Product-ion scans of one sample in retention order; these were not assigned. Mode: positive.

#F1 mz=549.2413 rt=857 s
[
189.0415 (999)
211.1411 (135)
339.0469 (136)
388.2081 (430)
]

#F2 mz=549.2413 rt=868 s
[
84.0802 (779)
167.0735 (54)
171.0264 (195)
177.0792 (191)
189.0376 (999)
189.1765 (40)
197.0872 (57)
200.8846 (77)
206.0980 (55)
272.0993 (207)
388.1931 (174)
432.1786 (199)
]

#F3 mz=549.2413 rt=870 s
[
72.0774 (79)
84.0839 (315)
129.0944 (75)
171.0219 (261)
189.0370 (999)
189.1586 (66)
215.1389 (44)
286.1364 (142)
306.0234 (433)
343.1773 (60)
388.2015 (276)
389.1819 (40)
]

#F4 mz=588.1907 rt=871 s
[
120.0446 (245)
158.1205 (290)
164.1427 (254)
179.0911 (265)
228.8045 (55)
231.0773 (999)
231.8812 (89)
232.1054 (85)
233.0793 (437)
]

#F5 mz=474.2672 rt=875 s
[
123.1118 (531)
159.0619 (999)
216.1156 (253)
217.2349 (46)
311.0983 (372)
444.0421 (105)
]

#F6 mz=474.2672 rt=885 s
[
99.0385 (62)
123.1214 (55)
159.0663 (999)
216.1175 (345)
]

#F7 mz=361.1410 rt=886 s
[
87.1008 (229)
185.0859 (999)
202.0610 (201)
214.1038 (290)
260.1045 (288)
343.1429 (147)
]

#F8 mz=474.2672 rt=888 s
[
99.0445 (274)
115.0338 (48)
159.0647 (999)
176.0802 (66)
185.1035 (426)
216.1202 (350)
216.7796 (73)
]

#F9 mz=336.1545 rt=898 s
[
111.0481 (74)
123.0806 (253)
151.0494 (999)
258.1150 (168)
]

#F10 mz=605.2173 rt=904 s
[
102.0959 (441)
112.0832 (173)
123.1157 (815)
130.0966 (370)
131.0714 (304)
137.0251 (625)
137.0773 (58)
159.0612 (666)
175.1148 (91)
216.1188 (259)
272.1871 (144)
276.0850 (803)
293.1142 (999)
311.1305 (366)
315.1754 (467)
316.1527 (738)
317.9297 (87)
326.8161 (58)
391.1406 (48)
437.8429 (67)
460.1679 (441)
469.2000 (157)
567.3264 (77)
]

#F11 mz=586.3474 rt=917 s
[
100.1124 (999)
101.0372 (54)
112.0337 (441)
143.0891 (340)
143.1209 (88)
176.0515 (276)
201.1488 (135)
211.1439 (243)
223.0677 (147)
278.0794 (163)
280.3434 (33)
321.0002 (49)
354.1907 (164)
421.1835 (88)
]

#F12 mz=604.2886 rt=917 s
[
74.0609 (640)
123.0297 (54)
123.1114 (400)
159.0636 (537)
189.0724 (543)
216.1200 (560)
222.0402 (117)
235.9819 (45)
333.1759 (102)
390.1743 (999)
]

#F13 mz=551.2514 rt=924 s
[
73.0107 (263)
96.0443 (999)
101.0073 (127)
102.0435 (159)
109.0613 (83)
116.0532 (871)
120.0440 (435)
129.0749 (214)
130.0283 (141)
150.0959 (87)
154.0511 (339)
168.0957 (98)
170.0251 (206)
173.0751 (141)
178.0926 (210)
186.1037 (188)
189.1054 (192)
192.0963 (172)
202.0459 (194)
204.0753 (189)
220.0768 (103)
221.0655 (116)
222.0886 (156)
268.0935 (222)
280.0980 (272)
286.1078 (125)
320.1611 (152)
355.1375 (116)
]

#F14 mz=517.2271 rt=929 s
[
168.0684 (136)
184.0794 (452)
184.1398 (43)
199.7875 (44)
238.0911 (365)
265.1127 (74)
306.1390 (469)
306.7165 (74)
308.7501 (32)
352.1434 (999)
402.0709 (85)
]

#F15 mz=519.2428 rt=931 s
[
59.0483 (505)
207.1205 (586)
250.1169 (174)
252.0863 (61)
268.1305 (434)
336.1591 (111)
353.1300 (51)
354.1612 (999)
356.6948 (81)
417.1399 (139)
444.1859 (134)
]

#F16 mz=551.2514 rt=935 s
[
68.0480 (166)
73.0086 (209)
96.0445 (161)
101.0701 (106)
102.0331 (110)
109.0625 (162)
112.0160 (109)
116.0529 (999)
118.0258 (166)
120.0431 (449)
124.0449 (109)
125.0640 (106)
130.0306 (180)
141.0661 (147)
144.0399 (250)
154.0435 (192)
156.0533 (109)
168.0938 (222)
173.0766 (106)
178.0884 (319)
186.1201 (218)
189.0995 (188)
191.1170 (145)
192.0958 (115)
212.0319 (146)
220.0978 (117)
337.1618 (100)
368.1532 (213)
]

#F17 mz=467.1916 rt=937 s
[
55.0188 (94)
120.0833 (39)
146.0569 (550)
162.0817 (207)
166.0774 (31)
174.0555 (56)
189.1004 (181)
202.0430 (179)
215.0795 (69)
217.0977 (267)
233.0905 (999)
235.1015 (185)
264.1368 (43)
279.1514 (67)
280.1283 (145)
396.1481 (43)
]

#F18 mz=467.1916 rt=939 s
[
146.0587 (281)
161.0709 (55)
162.0772 (269)
175.0842 (127)
189.1059 (85)
200.0689 (65)
202.0475 (199)
215.0673 (33)
217.0956 (340)
233.0907 (999)
235.1073 (54)
]

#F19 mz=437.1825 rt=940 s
[
55.0172 (181)
121.0819 (249)
144.0417 (43)
162.0803 (56)
175.0875 (122)
189.1049 (343)
203.0807 (999)
217.0933 (480)
235.1091 (307)
285.1863 (67)
320.1085 (357)
]

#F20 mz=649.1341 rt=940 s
[
137.1019 (754)
192.0702 (692)
229.1193 (114)
249.0873 (238)
271.2418 (182)
273.0830 (420)
306.9652 (999)
311.7507 (122)
337.0263 (689)
337.0901 (62)
356.0531 (272)
370.0518 (75)
396.0220 (205)
397.1004 (159)
407.0866 (309)
408.0693 (99)
427.0471 (98)
432.0800 (253)
436.7197 (115)
443.3521 (123)
447.0128 (534)
449.0960 (351)
470.0429 (126)
473.0466 (796)
473.0875 (407)
501.0573 (157)
]

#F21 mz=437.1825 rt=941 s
[
133.0698 (396)
142.9331 (92)
144.0449 (316)
147.0905 (192)
161.0555 (51)
161.1043 (229)
172.8126 (83)
175.0818 (138)
185.0719 (179)
189.0979 (400)
191.1677 (54)
203.0832 (999)
203.9820 (36)
204.0176 (113)
217.0909 (97)
259.1083 (125)
269.1005 (229)
322.7117 (146)
]

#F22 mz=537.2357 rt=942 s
[
73.0105 (286)
84.0421 (509)
102.0305 (263)
103.0185 (227)
108.0848 (237)
120.0436 (463)
135.0879 (340)
150.0892 (405)
159.0584 (513)
176.0719 (280)
177.0910 (218)
178.0871 (281)
187.0481 (603)
189.1035 (128)
195.1093 (464)
202.0533 (751)
204.0594 (139)
249.1196 (190)
251.0523 (84)
259.1086 (209)
268.0926 (320)
273.0898 (170)
289.1011 (127)
304.0363 (999)
309.6676 (90)
317.9721 (249)
354.1480 (149)
385.1639 (51)
]

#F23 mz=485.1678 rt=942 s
[
88.0716 (133)
120.0734 (107)
144.1005 (391)
163.0466 (313)
171.9840 (255)
172.0383 (36)
185.1245 (160)
215.0793 (411)
233.0931 (250)
234.1271 (710)
262.1107 (999)
262.7091 (99)
273.0880 (216)
289.0618 (75)
382.1399 (191)
392.1740 (249)
]

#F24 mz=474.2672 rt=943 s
[
79.0465 (177)
81.0724 (194)
84.0792 (178)
88.0688 (53)
97.0969 (130)
104.0730 (75)
120.0782 (168)
123.1138 (267)
128.1032 (102)
146.1187 (38)
159.0552 (160)
260.1480 (999)
286.1568 (32)
298.0490 (32)
321.8317 (36)
342.2314 (126)
366.2095 (49)
421.2609 (361)
]

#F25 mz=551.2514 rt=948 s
[
96.0489 (95)
101.0044 (143)
101.0727 (191)
102.0336 (264)
116.0492 (979)
120.0463 (287)
123.0752 (251)
129.0685 (101)
130.0314 (266)
144.0472 (146)
148.0775 (533)
168.1024 (367)
170.0237 (503)
173.0712 (172)
178.0834 (999)
182.0457 (292)
189.1004 (321)
194.1156 (312)
204.2189 (63)
206.0914 (77)
217.0521 (154)
225.1633 (70)
238.1090 (73)
244.0792 (93)
250.1050 (95)
261.1256 (221)
286.1032 (148)
337.1109 (119)
]

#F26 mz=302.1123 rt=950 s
[
87.0418 (127)
92.0223 (179)
118.9851 (53)
120.0384 (127)
137.0488 (37)
148.0378 (193)
149.0324 (130)
149.0699 (328)
150.0542 (999)
153.0790 (142)
160.0080 (33)
165.0631 (955)
225.0708 (125)
226.0854 (34)
256.0884 (218)
284.0859 (31)
302.1083 (436)
]

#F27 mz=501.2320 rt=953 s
[
111.0550 (290)
112.1094 (710)
166.8796 (182)
169.0502 (770)
197.1314 (76)
209.0858 (215)
215.0898 (141)
233.0905 (323)
252.0979 (228)
277.1354 (516)
288.2113 (75)
319.1494 (322)
336.1513 (999)
]

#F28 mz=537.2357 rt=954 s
[
73.0081 (202)
74.0042 (116)
84.0759 (63)
92.0534 (190)
102.0347 (152)
108.0828 (71)
111.0521 (247)
120.0445 (999)
134.0588 (166)
142.0483 (171)
150.0936 (156)
160.0642 (113)
167.0592 (85)
168.1008 (557)
175.1452 (82)
178.0845 (887)
192.1060 (94)
193.0869 (80)
195.1147 (148)
196.0856 (215)
219.1070 (79)
221.1428 (160)
268.0913 (106)
271.0816 (147)
274.1047 (71)
301.1129 (113)
354.1450 (357)
355.1478 (76)
]

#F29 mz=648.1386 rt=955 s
[
112.0835 (999)
167.1057 (273)
198.9515 (135)
311.0156 (53)
316.0572 (136)
331.9854 (177)
333.9695 (76)
336.0577 (226)
370.0310 (187)
371.0555 (205)
400.0361 (348)
403.0641 (175)
407.0716 (133)
410.3640 (54)
414.9994 (169)
417.0248 (220)
443.0361 (128)
445.0427 (297)
446.0256 (717)
452.0879 (123)
463.0478 (288)
468.0902 (185)
602.0959 (225)
]

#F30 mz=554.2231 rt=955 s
[
108.0898 (57)
123.0774 (105)
146.0585 (383)
148.0742 (447)
149.0823 (716)
189.1073 (645)
192.0569 (363)
204.9954 (156)
213.0524 (202)
215.0754 (290)
217.0902 (999)
231.0545 (477)
233.0978 (48)
242.0976 (142)
263.1110 (267)
361.1481 (105)
398.2028 (267)
]

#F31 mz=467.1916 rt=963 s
[
146.0560 (250)
162.0797 (766)
189.1007 (308)
202.0559 (308)
215.0725 (233)
217.8154 (49)
233.0856 (999)
235.1062 (192)
418.1681 (249)
]

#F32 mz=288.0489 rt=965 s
[
199.0427 (92)
271.0166 (999)
271.2721 (66)
272.7076 (32)
]

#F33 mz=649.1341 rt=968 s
[
70.0655 (862)
213.9922 (134)
291.0133 (390)
312.0159 (217)
315.9597 (126)
325.1053 (515)
334.9610 (467)
354.9829 (236)
357.9904 (140)
363.0811 (278)
364.0652 (130)
388.0653 (128)
408.0615 (140)
418.0369 (122)
429.0669 (171)
431.0324 (246)
432.0638 (212)
445.0388 (316)
446.0385 (157)
447.0282 (999)
449.1099 (222)
450.1039 (193)
454.0614 (475)
493.0401 (171)
526.0723 (262)
568.1031 (182)
586.1212 (183)
632.0984 (338)
]

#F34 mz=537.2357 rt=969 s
[
84.0422 (73)
92.0489 (277)
101.0039 (299)
102.0348 (756)
104.0491 (157)
106.0602 (141)
120.0377 (217)
126.0511 (164)
129.0708 (199)
142.0311 (105)
150.0883 (335)
159.0526 (48)
168.0953 (481)
170.0095 (51)
177.1042 (113)
178.0858 (999)
187.0491 (316)
193.1010 (239)
208.0972 (362)
225.0699 (214)
277.0960 (165)
294.1140 (94)
335.1881 (48)
336.1393 (118)
337.1141 (208)
354.1332 (240)
355.1603 (117)
358.0818 (63)
]

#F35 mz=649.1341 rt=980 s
[
70.0621 (321)
196.0873 (142)
207.0141 (85)
215.0715 (112)
229.1520 (325)
258.2738 (235)
290.9732 (119)
291.0236 (166)
299.0464 (118)
315.9675 (999)
320.9847 (119)
325.0423 (117)
327.0634 (250)
366.9997 (178)
381.0337 (258)
381.0915 (95)
399.9811 (82)
403.0305 (285)
446.0520 (114)
447.0209 (403)
447.0910 (148)
458.1045 (107)
463.0679 (209)
493.0524 (119)
508.1002 (130)
558.1047 (89)
586.6566 (101)
632.0911 (267)
]

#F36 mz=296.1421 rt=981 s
[
83.0480 (390)
95.1034 (297)
120.0851 (999)
154.0587 (139)
182.0605 (128)
199.0951 (106)
224.2782 (34)
]

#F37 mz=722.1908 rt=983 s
[
177.0532 (187)
186.1069 (143)
231.0796 (999)
232.0686 (187)
256.0804 (142)
271.0627 (46)
341.2432 (46)
365.0991 (64)
366.1257 (270)
369.0706 (95)
388.1429 (93)
452.1660 (79)
564.9836 (172)
]

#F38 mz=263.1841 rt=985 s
[
55.0587 (261)
70.0774 (89)
95.0848 (999)
99.0409 (300)
107.0846 (486)
109.0679 (52)
109.0982 (851)
121.0295 (544)
121.0998 (143)
125.0941 (127)
135.1107 (224)
161.1217 (191)
191.1271 (61)
]

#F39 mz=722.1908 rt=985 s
[
119.0827 (133)
179.0439 (346)
182.1318 (50)
231.0736 (999)
266.8991 (58)
288.0393 (58)
294.1088 (66)
305.3675 (100)
366.1163 (411)
480.8013 (170)
]

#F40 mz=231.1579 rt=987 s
[
55.0515 (386)
85.0972 (434)
93.0658 (55)
95.0830 (186)
124.1140 (329)
133.0931 (258)
149.1290 (999)
213.1527 (389)
]

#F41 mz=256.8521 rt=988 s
[
59.0005 (102)
62.0648 (403)
83.0883 (127)
84.0643 (49)
102.0952 (138)
145.0480 (999)
156.0066 (165)
202.1070 (224)
242.0318 (205)
]

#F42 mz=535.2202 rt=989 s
[
84.0432 (448)
92.0509 (105)
101.0854 (77)
118.0294 (247)
120.0401 (237)
131.0587 (999)
134.0619 (49)
139.0474 (945)
155.0405 (140)
167.0636 (112)
175.0865 (264)
]

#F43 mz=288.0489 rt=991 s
[
68.0483 (357)
93.0679 (282)
112.0357 (60)
227.0238 (363)
245.0362 (153)
247.1406 (160)
269.0507 (267)
271.0249 (999)
]

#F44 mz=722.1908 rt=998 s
[
137.0195 (205)
185.0985 (137)
231.0736 (999)
232.0323 (95)
233.0907 (131)
234.1333 (44)
288.0529 (93)
361.0291 (71)
361.0831 (139)
363.1789 (30)
399.0889 (62)
]

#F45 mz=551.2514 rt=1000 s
[
73.0107 (161)
96.0430 (999)
101.0753 (320)
104.0513 (477)
109.0619 (244)
116.0520 (671)
120.0463 (208)
123.0887 (367)
155.8595 (61)
168.1070 (168)
169.0624 (286)
170.0310 (34)
184.1009 (184)
203.9528 (34)
240.0992 (168)
264.0797 (215)
268.0912 (65)
349.1820 (89)
355.1317 (174)
487.1522 (48)
]

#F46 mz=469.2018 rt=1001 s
[
118.0603 (145)
130.0651 (302)
146.0177 (34)
146.0598 (183)
163.1209 (200)
177.0637 (241)
191.1120 (366)
202.0508 (198)
219.1144 (201)
222.2255 (53)
233.0896 (999)
376.8383 (58)
]

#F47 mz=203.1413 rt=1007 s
[
57.0689 (999)
123.1105 (161)
171.0169 (131)
]

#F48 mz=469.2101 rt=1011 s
[
115.0826 (82)
121.0734 (287)
146.0599 (330)
149.0697 (281)
154.1431 (126)
176.0976 (78)
184.1062 (45)
191.1139 (312)
215.0880 (180)
218.0678 (330)
219.1202 (200)
233.0902 (999)
233.9306 (95)
237.1240 (104)
287.0775 (47)
311.1356 (269)
]

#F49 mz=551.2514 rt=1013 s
[
55.0185 (156)
73.0104 (268)
96.0474 (624)
101.0019 (322)
116.0511 (999)
120.0379 (289)
124.0419 (136)
125.0714 (188)
129.0726 (237)
130.0312 (516)
144.0463 (157)
153.0632 (256)
168.0995 (322)
170.0245 (701)
178.0792 (401)
189.0962 (468)
192.1028 (135)
201.0697 (312)
202.0560 (360)
206.0660 (312)
220.0794 (405)
237.1268 (165)
250.0815 (193)
252.1066 (170)
268.1000 (195)
289.1114 (206)
368.1245 (151)
368.1611 (139)
]

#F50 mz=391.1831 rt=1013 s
[
69.0322 (181)
81.0312 (159)
99.0440 (151)
242.0954 (150)
242.1377 (31)
242.9574 (131)
257.1292 (999)
373.1776 (88)
]

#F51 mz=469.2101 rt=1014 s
[
95.0825 (331)
160.0712 (241)
174.0514 (327)
177.0242 (610)
191.1118 (173)
200.0533 (999)
202.0437 (219)
215.0783 (140)
219.1132 (437)
233.0858 (764)
420.1290 (148)
420.1848 (39)
]

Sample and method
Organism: Streptomyces sp.
MS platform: 6530A Q-TOF LC/MS
Preparation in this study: Bacterial extracts at 300 ng/uL, 2 uL injection, reverse phase C18 LC, positive electrospray ionization on an Agilent 6530A Q-TOF.
Title: Mexican Actinobacterial Isolates
